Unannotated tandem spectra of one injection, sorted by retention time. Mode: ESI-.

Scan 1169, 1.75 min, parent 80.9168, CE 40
51.3248 <7> / 69.6995 <6> / 77.4127 <7> / 80.9168 <100>

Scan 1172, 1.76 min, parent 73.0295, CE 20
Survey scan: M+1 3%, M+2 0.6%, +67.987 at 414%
56.1143 <100> / 65.1846 <100>

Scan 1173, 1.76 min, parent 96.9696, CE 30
78.9590 <100> / 96.9695 <42>

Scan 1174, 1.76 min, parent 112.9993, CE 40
68.9958 <100> / 112.9993 <28>

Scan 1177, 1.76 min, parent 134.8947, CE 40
66.0098 <8> / 93.0208 <3> / 99.9257 <4> / 108.0317 <5> / 134.8948 <100>

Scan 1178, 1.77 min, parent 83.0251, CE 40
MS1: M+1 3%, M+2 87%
51.7334 <8> / 53.1771 <8> / 65.5436 <7> / 79.2113 <8> / 83.0252 <100>

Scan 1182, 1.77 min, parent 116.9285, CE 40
54.9008 <3> / 58.0629 <3> / 66.0099 <8> / 74.0251 <5> / 78.9506 <3> / 90.0097 <33> / 100.9260 <100>

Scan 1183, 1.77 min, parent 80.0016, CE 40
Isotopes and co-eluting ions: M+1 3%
73.7635 <2> / 80.0016 <100>

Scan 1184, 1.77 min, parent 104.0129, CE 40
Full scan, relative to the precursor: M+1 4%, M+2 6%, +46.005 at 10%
56.4604 <4> / 90.4519 <5> / 100.4465 <4> / 104.0129 <100>

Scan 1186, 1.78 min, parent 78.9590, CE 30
78.9189 <100> / 78.9591 <17> / 79.0176 <19>

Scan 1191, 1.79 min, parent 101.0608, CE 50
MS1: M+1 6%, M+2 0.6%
52.9045 <5> / 101.0609 <100>

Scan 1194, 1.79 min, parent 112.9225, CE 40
68.9958 <100> / 87.1021 <5> / 112.9227 <14>

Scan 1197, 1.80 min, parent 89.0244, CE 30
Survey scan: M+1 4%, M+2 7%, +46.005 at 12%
52.5883 <7> / 64.4423 <7> / 89.0243 <100>

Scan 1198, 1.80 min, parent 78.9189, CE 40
51.4419 <7> / 78.9190 <100>

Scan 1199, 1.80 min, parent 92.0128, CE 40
65.0147 <70> / 66.0099 <100>

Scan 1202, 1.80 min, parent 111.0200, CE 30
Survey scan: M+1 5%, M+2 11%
58.8263 <11> / 68.0256 <17> / 98.4155 <12> / 111.0203 <100>

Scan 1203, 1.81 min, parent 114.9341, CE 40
71.0500 <2> / 84.9386 <5> / 97.9314 <22> / 99.9259 <8> / 108.8773 <2> / 114.9341 <100>

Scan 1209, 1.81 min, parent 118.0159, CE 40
66.0099 <7> / 74.0246 <6> / 90.0097 <31> / 100.9259 <93> / 118.0158 <100>

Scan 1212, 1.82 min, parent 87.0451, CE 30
53.6194 <20> / 59.5892 <22> / 87.0450 <100>

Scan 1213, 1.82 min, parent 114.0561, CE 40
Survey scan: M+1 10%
56.1940 <19> / 57.5469 <20> / 74.5386 <20> / 97.9314 <60> / 114.0561 <100>

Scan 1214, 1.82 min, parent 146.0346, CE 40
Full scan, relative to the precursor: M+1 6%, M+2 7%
61.9884 <70> / 66.0098 <100> / 92.0131 <17> / 118.0161 <20> / 119.0241 <20> / 146.0364 <78>

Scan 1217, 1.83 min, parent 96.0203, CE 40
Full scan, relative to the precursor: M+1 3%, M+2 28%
50.9122 <2> / 82.7829 <2> / 96.0204 <100>

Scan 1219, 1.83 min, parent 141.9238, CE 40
54.9332 <5> / 59.0139 <63> / 60.0172 <56> / 83.9605 <5> / 99.9257 <43> / 141.9240 <100>

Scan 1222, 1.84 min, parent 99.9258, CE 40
58.0283 <5> / 92.5243 <5> / 99.9258 <100>

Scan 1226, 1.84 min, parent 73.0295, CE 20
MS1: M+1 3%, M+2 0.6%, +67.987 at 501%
57.8728 <96> / 59.2210 <88> / 60.7599 <85> / 63.8178 <91> / 66.8366 <100>

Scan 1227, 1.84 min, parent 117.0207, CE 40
99.9258 <100> / 117.0206 <17>

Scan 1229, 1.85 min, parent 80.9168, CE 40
58.0429 <7> / 70.8159 <6> / 80.9168 <100>

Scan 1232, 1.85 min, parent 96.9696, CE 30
60.0867 <25> / 78.9594 <100> / 96.9698 <83>

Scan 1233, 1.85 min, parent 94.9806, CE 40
50.9463 <12> / 76.9702 <82> / 94.9808 <100>

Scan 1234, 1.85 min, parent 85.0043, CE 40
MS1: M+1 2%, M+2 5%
50.1159 <100>

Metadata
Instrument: Thermo Orbitrap Exploris 120
Run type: pooled QC
Sample: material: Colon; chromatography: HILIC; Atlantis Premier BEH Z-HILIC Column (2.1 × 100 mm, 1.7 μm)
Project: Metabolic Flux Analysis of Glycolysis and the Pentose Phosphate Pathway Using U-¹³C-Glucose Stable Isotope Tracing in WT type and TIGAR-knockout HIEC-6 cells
